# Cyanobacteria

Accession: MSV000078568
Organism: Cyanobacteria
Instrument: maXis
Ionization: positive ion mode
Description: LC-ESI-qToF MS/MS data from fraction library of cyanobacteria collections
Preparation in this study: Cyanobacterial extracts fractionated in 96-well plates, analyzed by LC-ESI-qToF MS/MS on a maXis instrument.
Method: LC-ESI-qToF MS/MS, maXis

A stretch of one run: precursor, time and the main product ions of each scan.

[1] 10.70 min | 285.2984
faint, ≤ 15 %: 275.260 / 276.259 / 139.109 / 259.260 / 283.189 / 216.211 / 219.214 / 177.112 / 191.159 / 137.130 / 145.122 / 243.131 / 103.074 / 167.142 / 187.166 / 250.188 / 251.133 / 117.094 / 181.155 / 215.057 / 239.236 / 241.143 / 131.109 / 217.081 / 125.091 | moderate, 15–50 %: 258.253 | intense, > 50 %: 257.246

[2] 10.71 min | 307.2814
faint, ≤ 15 %: 217.155 / 267.188 / 305.261 / 134.999 / 293.080 / 304.295 / 305.303 / 135.115 / 149.032 / 236.132 | intense, > 50 %: 305.158

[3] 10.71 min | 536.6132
faint, ≤ 15 %: 489.821 / 184.892 / 328.921 / 399.181 / 205.087 | moderate, 15–50 %: 284.289 / 533.414 / 269.041 / 282.322 / 533.375 / 195.039 / 285.305 / 534.362 / 149.132 / 399.281 / 399.814 / 533.304 / 245.109 / 477.306 / 199.090 / 145.106 / 221.146 / 273.127 / 285.347 / 397.069 / 311.200 | intense, > 50 %: 261.145 / 209.021

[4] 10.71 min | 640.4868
moderate, 15–50 %: 307.263 / 399.253 / 638.448 / 157.052 / 206.123 / 301.224 / 638.389 / 311.302 / 452.321 | intense, > 50 %: 235.129 / 334.204 / 505.380 / 480.324 / 637.521 / 638.610 / 331.753 / 637.386 / 477.341 / 287.169 / 158.967 / 244.147 / 298.921 / 637.448 / 201.091 / 222.118 / 337.234 / 265.960 / 282.180

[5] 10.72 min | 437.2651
intense, > 50 %: 140.144 / 220.186 / 142.987 / 435.331 / 142.942 / 366.311 / 256.912 / 292.124 / 320.853 / 321.145 / 239.108 / 266.216 / 435.269 / 162.998 / 239.142 / 397.239 / 172.116 / 393.303 / 434.371 / 371.160 / 264.828 / 261.001 / 240.109 / 393.220 / 390.844 / 420.193

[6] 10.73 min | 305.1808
moderate, 15–50 %: 303.112 / 208.211 / 116.059 / 178.226 / 157.097 / 286.303 / 258.247 / 167.034 / 238.905 / 303.119 / 243.209 / 109.101 / 231.077 / 214.113 | intense, > 50 %: 303.191

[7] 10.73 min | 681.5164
moderate, 15–50 %: 289.135 / 347.990 / 226.949 / 359.215 / 512.401 / 235.140 / 320.858 / 151.036 / 191.063 / 442.866 / 603.433 / 300.986 / 239.126 / 371.158 / 331.170 / 485.364 / 613.353 / 639.621 | intense, > 50 %: 275.163 / 679.456 / 678.495 / 135.001 / 123.083 / 467.363 / 351.176 / 273.183 / 679.501 / 678.431

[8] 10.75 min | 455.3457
moderate, 15–50 %: 453.291 / 415.312 / 453.352 / 318.211 / 441.334 / 116.048 / 430.333 / 353.053 / 452.237 / 188.986 / 352.096 / 414.268 / 387.252 / 141.165 / 179.986 / 320.859 / 267.236 / 300.954 / 317.168 / 332.692 / 121.104 / 291.186 / 302.147 / 412.155 / 452.352 | intense, > 50 %: 413.263 / 175.012 / 453.210

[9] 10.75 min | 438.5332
moderate, 15–50 %: 171.024 / 210.107 / 270.978 / 214.249 / 265.966 / 369.131 / 351.741 / 420.295 / 242.277 / 190.140 / 379.782 / 401.339 / 404.827 / 435.336 | intense, > 50 %: 315.152 / 436.277 / 425.365 / 435.244 / 436.356 / 109.100 / 436.316 / 185.889 / 205.092 / 243.286 / 285.297

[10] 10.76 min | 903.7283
faint, ≤ 15 %: 485.354 / 770.855 / 430.924 / 315.159 / 487.362 / 270.979 / 362.925 / 439.346 / 444.309 / 341.189 / 238.161 / 467.329 / 275.167 / 335.154 / 529.409 / 362.970 / 170.106 / 901.615 / 158.968 / 229.085 / 357.144 / 736.517 / 491.417 / 576.125 | moderate, 15–50 %: 442.299 / 226.950 | intense, > 50 %: 441.296

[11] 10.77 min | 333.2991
moderate, 15–50 %: 161.093 / 178.984 / 158.963 / 197.982 / 317.910 / 269.221 / 301.038 / 315.180 / 186.204 / 253.159 / 241.279 / 313.004 / 331.102 / 265.956 / 225.040 / 129.986 / 331.137 | intense, > 50 %: 331.211

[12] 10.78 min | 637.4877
moderate, 15–50 %: 243.172 / 345.241 / 327.235 / 316.203 / 343.222 / 551.368 / 485.353 / 634.410 / 207.096 / 498.902 / 294.938 / 235.126 / 591.404 / 635.250 / 237.148 / 479.343 / 257.154 / 195.070 / 195.100 / 259.159 / 359.228 / 187.109 / 158.966 / 248.175 / 317.210 | intense, > 50 %: 362.924 / 333.204 / 226.952
